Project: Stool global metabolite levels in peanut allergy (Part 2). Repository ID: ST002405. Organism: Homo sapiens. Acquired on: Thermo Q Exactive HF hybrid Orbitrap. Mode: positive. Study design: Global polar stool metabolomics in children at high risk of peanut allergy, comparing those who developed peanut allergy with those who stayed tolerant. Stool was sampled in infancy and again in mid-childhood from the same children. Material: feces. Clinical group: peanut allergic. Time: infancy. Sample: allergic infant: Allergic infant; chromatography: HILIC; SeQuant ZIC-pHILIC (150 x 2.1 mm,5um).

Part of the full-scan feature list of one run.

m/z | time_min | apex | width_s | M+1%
321.1752 | 8.34 | 5.4e5 | 12 | 18
139.0803 | 8.34 | 3.2e5 | 12 | -
198.0770 | 8.34 | 2.9e5 | 14 | -
332.1435 | 8.34 | 2.2e5 | 18 | -
139.0186 | 8.34 | 2.1e5 | 11 | -
88.0913 | 8.34 | 1.6e5 | 14 | -
343.1573 | 8.34 | 1.6e5 | 12 | -
156.1076 | 8.34 | 1.5e5 | 10 | -
144.0808 | 8.34 | 1.5e5 | 12 | -
173.0445 | 8.34 | 1.3e5 | 6 | -
201.0863 | 8.34 | 1.2e5 | 22 | -
234.0985 | 8.34 | 1.2e5 | 7 | -
475.2451 | 8.34 | 1.1e5 | 6 | -
98.0608 | 8.34 | 1.1e5 | 7 | -
174.1244 | 8.34 | 1.0e5 | 8 | -
157.0719 | 8.34 | 1.0e5 | 9 | -
181.0503 | 8.34 | 1.0e5 | 12 | -
335.1549 | 8.34 | 9.9e4 | 12 | -
213.1227 | 8.36 | 5.4e5 | 14 | 12
162.0894 | 8.36 | 3.8e5 | 17 | -
163.0966 | 8.36 | 3.6e5 | 17 | -
144.9827 | 8.36 | 3.3e5 | 26 | -
159.0920 | 8.36 | 2.6e5 | 12 | -
109.0640 | 8.36 | 2.4e5 | 17 | -
208.0825 | 8.36 | 1.9e5 | 15 | -
194.1017 | 8.36 | 1.5e5 | 10 | -
206.0948 | 8.36 | 1.3e5 | 16 | -
90.0920 | 8.36 | 1.1e5 | 47 | -
144.0812 | 8.36 | 9.9e4 | 15 | -
152.1285 | 8.39 | 4.3e5 | 57 | -
184.0611 | 8.39 | 3.9e5 | 15 | -
161.0563 | 8.39 | 3.9e5 | 12 | -
208.0812 | 8.39 | 3.1e5 | 9 | -
136.0624 | 8.39 | 2.6e5 | 23 | -
101.0605 | 8.39 | 2.5e5 | 11 | -
129.0554 | 8.39 | 2.3e5 | 10 | -
196.0717 | 8.39 | 2.2e5 | 12 | -
138.0554 | 8.39 | 2.2e5 | 6 | -
129.0662 | 8.39 | 2.0e5 | 18 | -
284.1592 | 8.39 | 2.0e5 | 20 | -
